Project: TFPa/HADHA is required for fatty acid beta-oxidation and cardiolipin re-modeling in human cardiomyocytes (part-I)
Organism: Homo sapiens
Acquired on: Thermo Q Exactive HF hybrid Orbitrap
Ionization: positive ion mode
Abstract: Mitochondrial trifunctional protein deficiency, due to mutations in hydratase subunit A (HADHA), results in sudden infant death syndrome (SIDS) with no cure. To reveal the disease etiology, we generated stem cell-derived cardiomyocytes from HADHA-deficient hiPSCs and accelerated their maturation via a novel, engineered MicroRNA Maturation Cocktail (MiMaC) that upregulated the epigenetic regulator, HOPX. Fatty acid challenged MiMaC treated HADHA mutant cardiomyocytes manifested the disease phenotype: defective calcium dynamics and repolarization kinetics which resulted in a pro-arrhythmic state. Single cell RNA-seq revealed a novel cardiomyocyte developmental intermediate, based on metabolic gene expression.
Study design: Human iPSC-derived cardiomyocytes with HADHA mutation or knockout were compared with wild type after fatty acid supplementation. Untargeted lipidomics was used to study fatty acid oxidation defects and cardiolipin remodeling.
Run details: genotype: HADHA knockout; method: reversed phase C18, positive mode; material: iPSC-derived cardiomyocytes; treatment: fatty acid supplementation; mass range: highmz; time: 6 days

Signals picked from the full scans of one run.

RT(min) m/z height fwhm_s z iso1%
5.72 1446.128 8.9e5 3 1 85
5.72 1526.153 8.2e5 3 1 96
5.72 1526.088 8.1e5 5 1 113
5.72 1542.102 7.5e5 6 1 92
5.72 1572.192 5.8e5 4 1 95
5.72 1989.365 5.8e5 3 1 116
5.72 1494.099 5.2e5 4 1 87
5.74 1499.163 6.1e6 4 1 51
5.74 1594.141 2.2e6 4 1 102
5.75 1492.207 3.0e6 5 1 92
5.75 1530.121 1.3e6 6 1 89
5.75 1568.117 5.7e5 5 1 114
5.77 1524.169 1.1e6 6 1 85
5.77 1520.131 7.4e5 2 - -
5.77 1591.195 5.5e5 6 1 49
5.78 1585.235 4.9e5 6 1 41
5.78 1620.157 4.8e5 4 1 98
5.79 1429.083 6.7e5 4 - -
5.79 1543.220 5.3e5 3 1 48
5.79 1422.128 4.7e5 3 1 89
5.79 1549.180 4.5e5 3 1 72
5.83 1342.928 1.4e6 3 1 90
5.83 1236.964 1.3e6 2 1 87
5.83 1214.982 1.2e6 3 1 90
5.85 1378.064 7.2e5 3 1 88
5.86 1426.061 1.5e6 2 1 89
5.86 1446.092 4.6e5 3 1 94
5.86 1364.990 4.5e5 3 1 86
5.86 1404.080 7.7e6 3 1 86
5.86 1494.089 1.1e6 3 1 88
5.86 1544.111 9.6e5 5 1 94
5.87 1472.105 4.7e6 3 1 90
5.88 1476.074 1.4e6 4 1 95
5.88 1461.174 1.4e6 4 1 93
5.88 1377.858 4.8e5 6 1 82
5.90 1454.095 2.0e7 4 1 93
5.90 1522.120 7.7e6 4 1 100
5.90 1492.102 5.2e5 4 1 83
5.90 1564.167 4.0e6 4 1 94
5.90 1430.094 1.9e6 4 1 84
5.90 1590.184 1.8e6 4 1 104
5.90 1594.136 5.3e5 5 1 99
5.91 1504.111 3.5e7 4 1 97
5.91 1511.190 4.3e6 4 1 91
5.91 1537.209 1.2e6 3 1 91
5.92 1526.088 2.0e6 4 1 99
5.92 1498.124 8.2e5 5 1 89
5.92 1355.876 5.9e5 4 1 75
5.92 1487.197 5.3e5 4 1 93
5.93 1514.151 1.5e7 3 1 96
5.93 1480.110 1.1e7 3 1 89
5.93 1530.124 9.0e6 3 1 101
5.93 1464.135 1.6e6 3 1 90
5.93 1548.139 1.4e6 5 1 86
5.93 1574.209 1.1e6 3 1 94
5.93 1521.228 1.0e6 3 1 85
5.93 1556.138 8.1e5 4 1 100
5.93 1502.089 7.0e5 5 1 109
5.93 1600.222 4.6e5 3 1 95
5.93 1519.129 4.5e5 3 - -
5.94 1552.103 5.3e5 3 1 119
5.94 1540.166 4.9e6 4 1 94
5.94 1490.153 2.8e6 4 1 94
5.94 1536.132 1.6e6 4 1 95
5.95 1524.198 4.7e6 3 1 95
5.97 1562.144 1.4e6 5 1 91
5.97 1512.132 9.5e5 3 1 93
5.97 1550.213 5.7e6 4 1 95
5.99 1572.195 1.0e6 3 - -
5.99 1573.169 7.1e5 3 1 44
6.01 1517.172 3.8e6 4 1 52
6.01 1600.281 2.7e6 2 1 58
6.01 1584.225 1.9e6 2 1 104
6.01 1580.242 1.7e6 3 1 20
6.01 1599.282 1.7e6 2 - -
6.01 1538.146 1.7e6 7 1 96
6.01 1543.187 1.1e6 3 1 47
6.01 1573.265 1.0e6 3 - -
6.01 1621.263 8.2e5 2 1 100
6.01 1560.127 4.9e5 3 1 105
6.01 1628.163 4.7e5 5 1 93
6.01 1575.268 4.5e5 5 - -
6.01 1577.229 3.4e7 4 1 52
6.01 1598.208 5.7e6 3 1 80
6.01 1204.404 9.1e5 4 2 154
6.01 1598.712 8.8e5 3 1 65
6.01 1587.717 4.7e5 4 2 152
6.04 1576.227 3.5e7 4 - -
6.04 1579.236 6.3e6 4 - -
6.04 1624.226 5.1e5 3 1 102
6.05 1602.241 5.0e6 3 1 101
6.05 1584.196 4.6e6 3 1 96
6.05 1606.174 1.9e6 4 1 98
6.05 1610.240 6.8e5 4 1 91
6.05 1614.158 5.5e5 4 1 88
6.05 1589.691 4.6e5 3 1 63
6.06 1558.180 9.4e6 3 1 95
6.06 1580.156 3.2e6 3 1 101
6.06 1498.122 1.0e6 3 1 102
6.06 1592.166 8.8e5 3 1 88
6.06 1522.115 4.6e5 4 1 82
6.08 1540.133 7.4e6 3 1 96
6.08 1566.148 3.8e6 3 1 93
6.08 1588.128 1.6e6 4 1 103
6.08 1524.136 9.5e5 5 1 84
6.09 1562.111 2.6e6 3 1 97
6.10 1584.093 6.3e5 2 1 90
6.11 1490.117 1.6e6 2 1 86
6.11 1512.099 9.7e5 3 1 87
6.15 1205.040 6.1e5 3 1 85
6.15 1440.101 5.4e5 4 1 87
6.17 1359.850 2.4e7 4 1 78
6.17 1231.056 1.3e6 3 1 93
6.17 1466.117 9.5e5 2 1 88
6.17 1474.122 5.9e5 3 1 87
6.18 1337.867 7.4e6 4 1 75
6.20 1500.137 1.3e7 3 1 98
6.20 1492.132 1.3e7 3 1 96
6.20 1333.834 8.0e6 5 1 78
6.20 1514.113 4.0e6 4 1 95
6.20 1508.141 3.6e6 3 1 95
6.20 1311.852 3.0e6 4 1 75
6.20 1536.090 7.1e5 6 1 96
6.20 1545.102 5.3e5 6 1 63
6.21 1522.118 2.8e6 4 1 100
6.21 1518.143 1.5e6 4 1 91
6.24 1526.151 1.7e6 4 1 91
6.24 1534.173 7.0e5 5 1 94
6.24 1540.128 6.6e5 4 1 79
6.24 1548.133 5.7e5 4 1 103
6.24 1544.093 5.0e5 6 - -
6.31 1265.849 1.2e6 5 1 71
6.31 1287.831 1.1e6 5 1 73
6.36 1583.160 4.6e5 3 1 60
6.37 1560.175 8.3e5 3 1 98
6.37 1534.159 8.2e5 3 1 96
6.37 1582.156 4.7e5 3 - -
6.38 1556.140 4.9e5 3 1 98
6.51 1587.218 8.0e5 4 1 109
6.53 1543.252 4.9e6 3 1 94
6.53 1565.234 3.1e6 4 1 99
6.53 1633.257 1.6e6 4 1 104
6.53 1242.005 1.1e6 4 2 161
6.53 1528.169 9.9e5 3 1 93
6.53 1460.142 8.0e5 3 1 89
6.54 1626.362 1.6e7 4 1 105
6.54 1648.344 4.2e6 4 1 116
6.54 1611.277 2.5e6 4 1 101
6.54 1517.236 1.0e6 4 1 92
6.54 1594.282 7.8e5 4 1 75
6.54 1539.219 6.0e5 5 1 99
6.54 1648.850 5.6e5 4 1 83
6.54 1594.787 5.3e5 4 2 111
6.56 1600.348 7.3e6 4 1 105
6.56 1585.264 7.2e5 4 1 95
6.56 1636.348 5.8e5 3 1 84
6.56 1628.795 4.5e5 4 1 55
6.57 1622.331 2.5e6 5 1 117
6.57 1574.334 1.3e6 4 1 118
6.57 1228.997 8.7e5 4 2 155
6.57 1635.844 6.3e5 4 1 71
6.58 1596.308 6.9e5 5 1 95
6.78 1213.041 8.8e5 3 - -
6.78 1212.038 1.0e6 3 - -
6.79 1262.053 8.5e5 3 1 88
6.82 1339.886 1.1e6 4 1 78
6.85 1361.868 2.7e6 3 1 77
6.85 1237.103 9.9e5 3 1 82
6.85 1264.061 5.2e5 3 1 91
7.09 1208.176 5.0e5 4 1 88
7.48 1318.237 3.1e6 3 1 93
7.50 1292.221 1.7e6 3 1 92
8.14 1322.270 4.5e5 3 1 95
8.78 1419.932 4.8e5 6 1 83
8.80 1397.950 5.3e5 8 - -
8.80 1414.977 4.7e5 9 1 86
8.81 1467.926 1.4e6 4 1 93
8.83 1489.910 9.5e5 5 1 94
8.83 1469.934 6.6e5 5 1 36
8.84 1440.991 5.4e6 6 1 86
8.84 1423.964 5.3e6 7 1 88
8.84 1491.005 1.2e6 7 1 101
8.84 1448.957 6.2e5 7 - -
8.88 1445.946 3.5e6 7 1 88
8.88 1495.948 2.3e6 8 1 39
8.88 1449.980 3.9e7 4 1 88
8.88 1471.960 2.9e7 4 - -
8.88 1473.967 1.3e7 4 1 36
8.88 1470.016 6.2e6 3 - -
8.88 1487.931 6.8e5 5 1 93
8.90 1467.006 4.1e7 4 1 91
8.90 1472.963 2.6e7 4 - -
8.90 1471.021 1.7e6 3 - -
8.90 1453.992 1.7e6 4 - -
8.90 1495.446 1.0e6 5 1 18
8.90 1496.040 4.9e5 3 - -
8.90 1537.082 4.5e5 3 1 90
8.93 1493.940 4.7e6 7 1 100
8.93 1515.925 2.1e6 7 1 109
8.93 1494.443 1.6e6 6 - -
8.93 1516.426 1.1e6 4 2 209
8.93 1504.932 9.2e5 6 2 160
8.93 1573.883 6.2e5 6 1 112
8.98 1518.442 4.5e5 4 2 115
8.98 1493.022 3.2e6 4 1 82
8.98 1475.994 3.0e6 4 1 92
8.98 1497.976 2.3e6 5 1 89
9.00 1519.957 1.1e6 5 1 86
9.00 1541.942 6.1e5 5 1 98
9.15 1469.939 7.4e5 3 1 97
9.15 1491.926 5.7e5 5 1 90
9.19 1425.980 4.0e6 5 1 88
9.19 1444.011 3.3e6 5 - -
9.19 1519.036 5.3e5 8 1 93
9.19 1446.019 5.1e5 5 1 30
9.19 1399.965 4.6e5 9 1 88
9.20 1443.007 4.0e6 5 - -
9.20 1447.962 2.8e6 5 1 90
9.20 1445.014 1.6e6 5 - -
9.20 1428.989 5.6e5 5 - -
9.22 1476.988 3.8e6 5 - -
9.22 1489.944 5.2e5 4 - -
9.24 1451.996 3.0e7 4 1 88
9.24 1469.022 2.9e7 4 1 91
9.24 1473.976 2.2e7 4 1 90
9.24 1495.954 4.2e6 6 1 112
9.24 1499.991 2.9e6 7 - -
9.24 1517.940 2.1e6 8 1 102
9.24 1496.460 1.6e6 4 1 57
9.24 1502.002 1.5e6 8 1 47
9.24 1518.442 1.0e6 6 2 220
9.24 1506.947 8.0e5 5 2 169
9.24 1490.945 5.9e5 4 - -
9.24 1575.899 5.1e5 10 1 102
9.27 1495.038 4.3e6 6 1 79
9.27 1478.009 4.1e6 6 1 87
9.27 1520.457 4.4e5 6 - -
9.29 1500.995 2.3e6 8 - -
9.29 1481.020 5.8e5 6 - -
9.32 1521.971 1.0e6 7 1 86
9.32 1543.957 6.2e5 6 1 87
9.53 1471.038 8.9e6 6 1 90
9.53 1454.011 8.9e6 6 1 89
9.53 1475.991 5.6e6 6 1 90
9.53 1497.970 2.0e6 7 1 100
9.53 1427.995 1.8e6 6 1 86
9.53 1445.022 1.7e6 6 1 82
9.53 1449.978 1.3e6 6 1 80
9.53 1519.956 1.3e6 7 1 102
9.53 1577.914 4.7e5 8 1 85
9.53 1498.475 4.7e5 6 1 67
9.58 1502.006 1.5e6 6 1 92
9.58 1523.985 7.0e5 7 1 82
9.59 1497.053 2.5e6 5 1 79
9.59 1480.025 2.5e6 5 1 88
9.86 1456.026 1.5e6 6 1 90
9.86 1473.053 1.4e6 6 1 85
9.86 1430.011 9.6e5 6 1 84
9.86 1478.008 8.9e5 7 1 89
9.86 1447.038 8.4e5 6 1 89
9.86 1451.993 6.3e5 7 1 89
9.86 1806.479 5.8e5 4 1 129
9.86 1403.996 4.5e5 5 1 89
9.86 1780.463 4.4e5 4 1 121
9.87 1704.432 6.6e5 5 1 121
9.90 1730.447 7.5e5 5 1 122
9.92 1628.400 7.8e5 4 1 107
9.92 1482.041 5.6e5 9 1 87
9.92 1499.068 5.4e5 9 1 74
9.92 1756.462 5.1e5 5 1 118
9.93 1654.416 1.1e6 4 1 109
9.96 1680.431 1.4e6 5 - -
9.98 1706.447 2.4e6 3 1 117
9.98 1681.434 1.6e6 5 1 60
10.00 1732.463 2.9e6 4 1 122
10.01 1758.478 2.7e6 4 1 124
10.03 1784.492 1.2e6 4 1 119
10.12 1423.039 4.5e5 9 1 84
10.13 1406.012 5.2e5 9 1 88
10.21 1432.026 5.1e5 6 1 90
10.21 1449.053 4.5e5 6 1 82
10.23 1758.478 1.4e6 4 1 124
10.23 1784.494 2.1e6 4 1 127
10.23 1810.509 1.8e6 4 1 122
10.23 1836.524 1.0e6 4 1 126
10.26 1682.446 1.2e6 3 1 123
10.28 1735.480 2.0e6 5 - -
10.28 1708.462 1.5e6 4 1 120
10.29 1734.477 1.7e6 5 - -
10.29 1606.415 1.7e6 3 1 108
10.31 1632.430 3.6e6 3 1 112
10.31 1760.492 1.3e6 4 1 123
10.31 1627.476 8.5e5 3 1 117
10.32 1658.446 5.0e6 3 1 115
10.33 1684.462 7.7e6 4 1 121
10.33 1653.491 1.5e6 3 1 115
10.33 1787.512 8.4e5 3 - -
10.34 1679.507 2.5e6 3 1 115
10.36 1710.477 8.9e6 5 1 118
10.36 1705.523 3.3e6 4 1 118
10.39 1736.493 9.2e6 4 1 119
10.39 1762.508 5.8e6 4 1 125
10.39 1731.538 3.3e6 4 1 118
10.39 1757.554 2.0e6 3 1 122
10.40 1783.570 6.3e5 4 1 125
10.42 1788.524 3.0e6 6 1 122
10.56 1840.556 1.1e6 6 1 130
10.57 1814.541 1.2e6 11 1 128
10.57 1866.571 5.9e5 5 1 127
10.66 1712.488 5.6e5 2 1 122
10.67 1738.503 1.6e6 3 1 121
10.68 1733.555 5.2e5 3 1 122
10.69 1662.476 8.1e6 4 1 115
10.69 1764.521 2.2e6 3 1 125
10.69 1636.461 2.2e6 2 1 114
10.69 1631.506 1.5e6 3 1 111
10.69 1790.536 1.1e6 4 1 130
10.69 1759.569 7.0e5 3 1 126
10.71 1715.511 1.7e7 5 1 62
10.71 1688.492 1.3e7 4 1 121
10.71 1683.538 1.1e7 3 1 117
10.71 1657.522 5.6e6 4 1 117
10.71 1718.520 1.5e6 4 1 25
10.73 1714.507 1.4e7 5 - -
10.73 1709.553 1.1e7 4 1 120
10.73 1717.517 4.2e6 5 - -
10.75 1740.523 1.1e7 5 1 123
10.75 1735.568 8.1e6 4 1 121
10.75 1761.584 4.0e6 4 1 120
10.77 1766.538 6.8e6 5 1 124
10.77 1787.599 1.3e6 4 1 123
10.78 1792.554 3.8e6 5 1 124
10.78 1818.571 1.1e6 7 - -
10.79 1819.574 1.3e6 7 1 67
10.85 1844.587 7.1e5 5 1 126
10.89 1724.530 4.6e5 4 1 127
10.91 1750.546 6.9e5 3 1 118
10.91 1776.562 5.3e5 4 1 119
11.10 1744.554 7.8e6 4 1 120
11.10 1770.569 6.4e6 4 1 126
11.10 1718.539 5.1e6 4 1 122
11.10 1739.600 4.0e6 3 1 122
11.10 1796.585 3.4e6 5 1 127
11.10 1765.615 3.1e6 4 1 124
11.10 1713.585 2.7e6 3 1 122
11.10 1791.630 1.4e6 4 1 122
11.10 1692.523 1.4e6 4 1 117
11.10 1687.568 7.9e5 4 1 112
11.14 1822.600 1.2e6 5 1 126
11.14 1817.646 4.8e5 4 1 123
11.14 1700.530 5.8e5 3 1 110
11.15 1726.545 5.0e5 3 1 113
11.21 1432.284 1.4e6 3 1 110
11.21 1380.254 4.5e5 3 1 103
11.21 1427.330 6.8e5 3 1 112
11.23 1546.409 6.4e5 4 1 111
11.23 1520.393 6.4e5 4 1 111
11.26 1634.520 2.1e6 4 1 110
11.26 1655.580 7.1e5 4 1 118
11.26 1608.504 6.4e5 4 1 113
11.26 1629.565 6.4e5 4 1 116
11.27 1660.535 2.5e6 4 1 118
11.27 1686.550 1.5e6 4 1 117
11.28 1712.565 5.0e5 5 1 114
11.48 1800.622 5.4e5 4 1 125
11.48 1774.606 4.7e5 3 1 127
11.60 1431.362 1.8e8 4 1 108
11.60 1436.311 3.6e7 7 1 110
11.60 1414.334 1.1e7 4 1 113
11.60 1432.575 1.1e6 4 1 57
11.60 1432.532 6.0e5 2 - -
11.61 1431.150 1.1e6 4 1 114
11.61 1432.194 6.2e5 4 1 77
11.63 1545.481 6.1e5 3 1 104
11.64 1550.439 9.1e5 5 1 121
11.64 1576.457 6.3e5 5 1 144
12.05 1281.056 2.6e6 2 1 95
12.05 1286.008 9.3e5 2 1 100
12.05 1351.132 6.9e5 2 1 102
12.15 1263.190 3.5e6 2 1 99
12.22 1331.252 1.3e7 2 1 107
12.22 1336.199 8.0e5 2 1 111
12.27 1399.315 7.2e6 2 1 110
12.27 1404.261 4.9e5 2 1 124
12.31 1467.378 1.7e6 2 1 115
